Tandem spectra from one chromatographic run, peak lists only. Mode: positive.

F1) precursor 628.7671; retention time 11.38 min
```text
272.137	4
273.135	7
593.417	9
594.388	4
609.393	4
610.394	100
611.393	64
612.388	17
```

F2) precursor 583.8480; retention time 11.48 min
```text
260.104	14
497.227	13
498.208	11
500.196	18
512.202	35
513.223	15
514.232	100
515.231	38
525.220	14
532.230	14
566.310	31
567.273	13
568.205	35
569.273	12
```

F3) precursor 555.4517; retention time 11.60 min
```text
283.246	26
284.239	4
300.265	3
340.299	100
341.365	27
342.329	4
366.423	5
536.362	4
538.296	9
539.314	4
```

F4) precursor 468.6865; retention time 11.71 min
```text
311.291	32
312.297	6
328.334	10
368.376	100
369.368	31
370.340	4
```

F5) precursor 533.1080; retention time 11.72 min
```text
349.175	14
369.160	19
419.132	10
433.122	100
434.096	46
447.152	31
448.165	24
475.102	10
477.190	18
478.112	8
490.208	9
513.333	21
514.376	9
531.348	64
```

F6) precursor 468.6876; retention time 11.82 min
```text
241.114	6
311.288	33
312.282	9
328.313	12
355.119	9
368.359	100
369.362	25
```

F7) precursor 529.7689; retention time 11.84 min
```text
153.975	8
171.078	12
171.988	5
255.102	16
273.101	8
274.074	6
312.245	13
313.340	6
349.166	6
482.198	5
483.330	5
510.329	40
511.337	100
512.312	29
```

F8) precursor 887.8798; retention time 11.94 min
```text
383.195	19
455.220	100
456.200	19
509.200	9
527.219	19
528.279	7
529.246	6
641.285	23
755.368	23
756.331	9
773.371	52
774.396	16
775.357	6
869.458	5
```

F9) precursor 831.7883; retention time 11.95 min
```text
343.024	38
357.186	41
375.128	67
471.249	26
488.922	33
489.208	82
585.239	26
601.549	13
602.221	23
602.607	13
603.218	100
604.200	20
717.308	79
718.320	37
```

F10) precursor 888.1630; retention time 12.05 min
```text
383.212	31
455.216	65
509.242	12
527.219	24
529.215	100
641.278	21
643.315	30
755.368	13
757.375	21
773.352	26
775.373	34
831.418	28
832.330	14
869.416	11
```

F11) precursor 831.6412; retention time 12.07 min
```text
261.110	14
343.145	26
357.201	50
375.166	44
471.266	61
472.264	14
488.366	18
489.183	87
585.289	22
602.496	15
603.217	100
604.213	26
717.328	65
718.241	28
```

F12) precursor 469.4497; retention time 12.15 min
```text
229.081	4
241.088	30
242.015	4
354.369	4
355.117	100
356.093	15
375.079	5
409.825	7
```

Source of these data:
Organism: Fungi
Acquired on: amaZon X
Preparation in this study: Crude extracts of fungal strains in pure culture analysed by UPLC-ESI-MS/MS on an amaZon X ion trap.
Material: crude extract of pure fungal culture
Setting: root endosphere isolate
Method: UPLC-ESI-MS/MS, amaZon X
Dataset: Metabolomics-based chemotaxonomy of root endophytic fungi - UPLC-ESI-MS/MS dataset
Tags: Endophytes, Fungi
Accession: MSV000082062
